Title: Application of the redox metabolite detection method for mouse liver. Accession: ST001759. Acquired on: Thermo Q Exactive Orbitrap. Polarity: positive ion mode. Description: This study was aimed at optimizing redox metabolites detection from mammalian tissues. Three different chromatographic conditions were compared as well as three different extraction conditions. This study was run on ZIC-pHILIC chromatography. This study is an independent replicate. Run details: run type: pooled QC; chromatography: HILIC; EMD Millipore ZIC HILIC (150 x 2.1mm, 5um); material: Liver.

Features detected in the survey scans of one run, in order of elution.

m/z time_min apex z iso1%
792.705 5.30 2.1e4 - -
160.031 5.32 4.0e4 - -
198.112 5.32 3.6e4 - -
244.111 5.32 2.6e4 - -
439.382 5.32 2.4e4 - -
149.013 5.32 2.3e4 - -
363.310 5.32 2.0e4 - -
143.154 5.35 7.0e4 - -
228.098 5.35 5.8e4 - -
137.051 5.35 4.0e4 - -
186.160 5.35 2.5e4 - -
432.387 5.35 2.3e4 - -
126.091 5.35 2.1e4 - -
279.180 5.37 2.8e4 - -
181.122 5.37 2.2e4 - -
116.016 5.37 2.1e4 - -
478.388 5.37 2.0e4 - -
235.154 5.37 2.0e4 - -
319.078 5.40 2.6e4 - -
185.154 5.40 2.3e4 - -
358.979 5.42 6.5e4 - -
220.133 5.42 3.5e4 - -
118.068 5.42 2.7e4 - -
663.452 5.42 2.6e4 - -
540.447 5.42 2.5e4 - -
180.102 5.42 2.3e4 - -
408.272 5.45 7.8e4 - -
273.253 5.45 3.4e4 - -
360.977 5.45 3.0e4 - -
338.341 5.45 2.9e4 - -
710.627 5.45 2.9e4 - -
784.581 5.45 2.8e4 - -
740.675 5.45 2.6e4 - -
376.305 5.45 2.3e4 - -
193.159 5.45 2.0e4 - -
185.165 5.45 1.9e4 - -
837.770 5.45 1.9e4 - -
417.376 5.47 2.8e4 - -
209.092 5.50 3.2e4 - -
180.159 5.50 3.0e4 - -
111.055 5.50 2.5e4 - -
875.785 5.50 2.2e4 - -
766.689 5.50 2.2e4 - -
336.105 5.50 2.1e4 - -
173.092 5.52 5.2e4 - -
410.969 5.52 4.2e4 - -
685.202 5.52 2.9e4 1 66
247.226 5.52 2.8e4 - -
154.086 5.55 2.8e4 - -
549.412 5.55 2.6e4 - -
146.081 5.55 2.4e4 - -
261.121 5.57 4.5e4 - -
537.355 5.57 3.1e4 - -
229.086 5.57 2.5e4 - -
123.080 5.57 2.5e4 - -
159.138 5.57 2.2e4 - -
901.802 5.57 2.2e4 - -
216.058 5.60 5.3e4 - -
217.068 5.60 4.7e4 - -
144.096 5.60 3.2e4 - -
425.364 5.60 2.6e4 - -
91.054 5.60 2.1e4 - -
176.066 5.62 9.5e4 - -
207.080 5.62 4.2e4 - -
864.797 5.62 3.1e4 - -
612.181 5.62 2.9e4 - -
509.323 5.62 2.8e4 - -
72.081 5.62 2.7e4 - -
188.129 5.62 2.7e4 - -
152.071 5.65 2.6e4 - -
115.075 5.67 2.9e4 - -
155.081 5.70 3.2e4 - -
174.112 5.70 2.6e4 - -
200.201 5.70 2.5e4 - -
228.207 5.70 2.4e4 - -
356.221 5.70 2.3e4 - -
455.162 5.72 3.8e4 - -
226.097 5.72 3.2e4 - -
535.265 5.72 2.8e4 - -
361.222 5.72 2.3e4 - -
464.143 5.72 2.2e4 - -
137.039 5.75 3.7e4 - -
250.051 5.75 3.3e4 - -
156.077 5.75 3.2e4 - -
127.061 5.75 2.8e4 - -
81.045 5.75 2.4e4 - -
410.104 5.77 1.1e5 - -
116.071 5.77 3.9e4 - -
432.086 5.77 3.6e4 - -
189.149 5.77 3.2e4 - -
217.107 5.77 2.6e4 - -
362.218 5.80 9.7e4 - -
241.079 5.80 4.5e4 - -
220.133 5.80 3.1e4 - -
376.059 5.80 2.4e4 - -
336.105 5.80 2.2e4 - -
85.028 5.82 1.3e5 - -
204.132 5.82 1.3e5 - -
204.044 5.82 5.2e4 - -
76.076 5.82 3.5e4 - -
197.154 5.82 2.8e4 - -
600.467 5.82 2.1e4 - -
204.138 5.85 5.7e4 - -
74.099 5.85 4.3e4 - -
188.092 5.85 4.2e4 - -
253.179 5.85 3.7e4 - -
239.102 5.85 3.6e4 - -
178.152 5.85 2.8e4 - -
445.120 5.85 2.6e4 - -
96.044 5.85 2.4e4 - -
212.164 5.85 2.3e4 - -
220.199 5.85 2.3e4 - -
204.110 5.88 8.5e4 - -
137.042 5.88 7.8e4 - -
202.119 5.88 7.3e4 - -
117.139 5.88 4.8e4 - -
186.112 5.88 4.6e4 - -
204.107 5.88 4.5e4 - -
400.305 5.88 4.4e4 - -
138.091 5.88 2.9e4 - -
180.159 5.88 2.4e4 - -
294.206 5.88 2.2e4 - -
145.049 5.90 7.8e4 - -
74.098 5.90 4.3e4 - -
143.040 5.90 4.3e4 - -
373.061 5.90 3.9e4 - -
106.086 5.90 3.5e4 - -
314.055 5.90 3.1e4 - -
92.110 5.90 3.0e4 - -
483.408 5.90 3.0e4 - -
322.258 5.90 3.0e4 - -
752.513 5.90 3.0e4 - -
170.117 5.90 2.6e4 - -
293.195 5.90 2.6e4 - -
205.120 5.93 8.5e4 - -
137.051 5.93 6.6e4 - -
380.241 5.93 6.4e4 - -
139.018 5.93 6.1e4 - -
204.199 5.93 4.9e4 - -
357.187 5.93 4.0e4 - -
151.112 5.93 3.9e4 - -
436.304 5.93 2.6e4 - -
119.085 5.95 1.1e5 - -
342.177 5.95 6.4e4 - -
270.084 5.95 4.7e4 - -
99.055 5.95 3.7e4 - -
123.117 5.95 3.6e4 - -
217.107 5.95 3.5e4 - -
144.175 5.95 2.4e4 - -
98.984 5.98 6.2e4 - -
240.142 5.98 4.7e4 - -
168.138 5.98 3.3e4 - -
236.113 5.98 2.7e4 - -
121.101 5.98 2.3e4 - -
332.096 6.00 1.2e5 - -
87.100 6.00 3.7e4 - -
329.025 6.00 3.2e4 - -
158.190 6.00 3.2e4 - -
405.299 6.00 3.1e4 - -
616.477 6.00 2.8e4 - -
164.107 6.00 2.8e4 - -
116.017 6.00 2.4e4 - -
130.086 6.03 1.1e5 - -
118.098 6.03 8.6e4 - -
321.201 6.03 5.4e4 - -
497.133 6.03 4.9e4 - -
280.162 6.03 4.0e4 - -
120.065 6.03 4.0e4 - -
225.196 6.03 3.8e4 - -
183.102 6.03 3.1e4 - -
118.070 6.05 7.1e4 - -
684.201 6.05 6.2e4 - -
173.154 6.05 4.1e4 - -
319.284 6.05 3.4e4 - -
191.175 6.05 3.3e4 - -
361.222 6.05 3.1e4 - -
305.303 6.05 3.1e4 - -
109.101 6.05 2.9e4 - -
198.112 6.05 2.8e4 - -
127.075 6.05 2.7e4 - -
410.186 6.05 2.4e4 - -
257.147 6.08 1.2e5 - -
104.053 6.08 5.9e4 - -
708.486 6.08 4.8e4 - -
135.080 6.08 3.7e4 - -
178.131 6.08 2.9e4 - -
274.910 6.08 2.8e4 - -
154.086 6.08 2.7e4 - -
329.159 6.08 2.6e4 - -
256.263 6.10 5.0e4 - -
614.482 6.10 4.9e4 - -
185.117 6.10 3.3e4 - -
370.431 6.10 3.2e4 - -
220.133 6.10 3.1e4 - -
220.177 6.10 3.0e4 - -
249.061 6.13 5.9e4 - -
84.044 6.13 5.0e4 - -
252.159 6.13 3.9e4 - -
510.310 6.13 3.7e4 - -
408.368 6.13 3.6e4 - -
